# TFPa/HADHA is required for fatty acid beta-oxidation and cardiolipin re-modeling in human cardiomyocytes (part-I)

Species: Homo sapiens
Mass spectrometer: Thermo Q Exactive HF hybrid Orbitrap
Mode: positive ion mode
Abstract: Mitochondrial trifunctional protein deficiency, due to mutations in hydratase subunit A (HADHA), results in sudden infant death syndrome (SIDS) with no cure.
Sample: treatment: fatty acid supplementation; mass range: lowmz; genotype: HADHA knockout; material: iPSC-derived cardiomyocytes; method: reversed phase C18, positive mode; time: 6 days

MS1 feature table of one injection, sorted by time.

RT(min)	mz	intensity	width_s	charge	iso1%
7.56	279.1736	1.9e5	3	-	-
7.56	693.7225	1.8e5	4	-	-
7.57	606.6183	7.1e5	5	1	53
7.57	619.5060	1.9e5	3	-	-
7.58	653.5478	2.6e5	5	1	49
7.58	369.3516	2.5e5	5	1	21
7.58	213.2318	1.9e5	4	-	-
7.58	214.9544	1.8e5	3	-	-
7.60	150.0267	2.4e6	5	1	3
7.60	214.1053	3.5e5	25	-	-
7.62	130.1661	2.2e5	7	-	-
7.63	342.1676	2.1e5	4	-	-
7.64	150.0266	2.0e6	2	-	-
7.64	580.2960	1.9e5	6	-	-
7.65	214.1053	3.7e5	23	-	-
7.66	214.0705	2.4e5	15	-	-
7.68	655.5631	2.8e5	5	1	21
7.68	130.1533	2.1e5	8	-	-
7.69	274.2740	1.8e5	3	-	-
7.70	650.6437	2.2e5	3	1	27
7.70	214.1087	2.1e5	9	-	-
7.71	524.4586	1.0e6	5	1	49
7.71	672.6258	2.0e5	4	1	49
7.73	697.5744	3.8e5	5	1	56
7.74	692.6182	3.5e5	4	1	49
7.74	621.6292	3.5e5	4	1	51
7.75	132.1383	7.5e5	153	-	-
7.76	573.4637	2.8e5	4	-	-
7.78	550.4743	8.9e5	5	1	39
7.78	214.9523	1.9e5	4	-	-
7.79	279.1734	2.4e5	9	-	-
7.79	213.2314	2.4e5	4	-	-
7.82	658.6109	2.5e5	5	1	56
7.82	636.6292	2.3e5	5	1	32
7.82	130.1533	2.0e5	6	-	-
7.84	214.0704	2.1e5	4	-	-
7.84	186.0543	2.0e5	4	-	-
7.86	130.1614	6.1e5	4	-	-
7.86	125.1074	4.4e5	83	-	-
7.86	547.5062	2.6e5	5	1	38
7.88	142.0040	2.2e5	13	-	-
7.90	213.2309	1.8e5	4	-	-
7.92	214.0800	1.1e6	10	-	-
7.93	256.8206	2.3e5	13	-	-
7.94	214.0705	2.4e5	3	-	-
7.95	279.1735	2.3e5	6	-	-
7.98	605.5478	3.0e5	5	1	40
7.98	819.6257	2.7e5	4	1	53
7.98	814.6704	2.1e5	4	1	73
7.99	124.0870	3.8e5	61	-	-
7.99	130.1533	2.1e5	9	-	-
8.00	647.5582	3.2e5	5	1	44
8.00	213.2309	2.1e5	3	-	-
8.00	254.8238	2.0e5	5	-	-
8.01	214.1087	2.3e5	14	-	-
8.01	214.9545	2.1e5	3	-	-
8.02	130.1533	2.1e5	6	-	-
8.03	673.5738	1.8e5	6	1	29
8.05	180.1594	4.9e5	265	-	-
8.05	142.0040	2.0e5	9	-	-
8.05	301.1944	1.8e5	4	-	-
8.06	214.1476	1.9e5	17	-	-
8.08	131.1624	2.6e6	9	-	-
8.08	213.2300	2.2e5	3	-	-
8.08	196.1590	1.8e5	5	-	-
8.09	130.1534	2.3e5	21	-	-
8.10	698.6432	2.7e5	4	1	54
8.10	676.6606	1.9e5	4	1	61
8.11	188.0547	5.4e5	229	-	-
8.11	149.0165	2.1e5	20	-	-
8.11	196.1592	1.9e5	13	-	-
8.11	608.6338	1.9e5	4	1	35
8.12	226.2169	1.8e5	3	-	-
8.13	737.7498	4.1e5	5	1	57
8.14	632.6340	1.2e6	5	1	50
8.14	950.7783	2.6e5	4	1	45
8.14	751.7647	2.1e5	4	1	67
8.14	750.5575	2.0e5	6	-	-
8.16	214.1018	1.0e6	67	-	-
8.16	135.0838	5.5e5	13	-	-
8.16	130.1613	5.3e5	6	-	-
8.18	634.6496	4.4e5	4	1	41
8.19	213.2321	2.0e5	4	-	-
8.21	279.1735	2.6e5	7	-	-
8.21	214.9545	2.0e5	4	-	-
8.21	150.0267	2.1e6	4	-	-
8.23	214.1086	2.4e5	12	-	-
8.23	218.9198	2.2e5	77	-	-
8.31	225.2092	6.6e5	83	-	-
8.31	130.1615	4.3e5	5	-	-
8.31	227.2063	2.3e5	13	-	-
8.34	279.1735	2.4e5	4	-	-
8.34	214.1053	4.0e5	66	-	-
8.34	239.2246	2.4e5	12	-	-
8.36	187.0615	8.8e5	222	-	-
8.36	279.1448	3.2e5	9	-	-
8.36	198.1767	2.4e5	2	-	-
8.38	132.1383	8.1e5	29	-	-
8.38	342.1678	2.3e5	4	-	-
8.39	164.9205	2.3e5	38	-	-
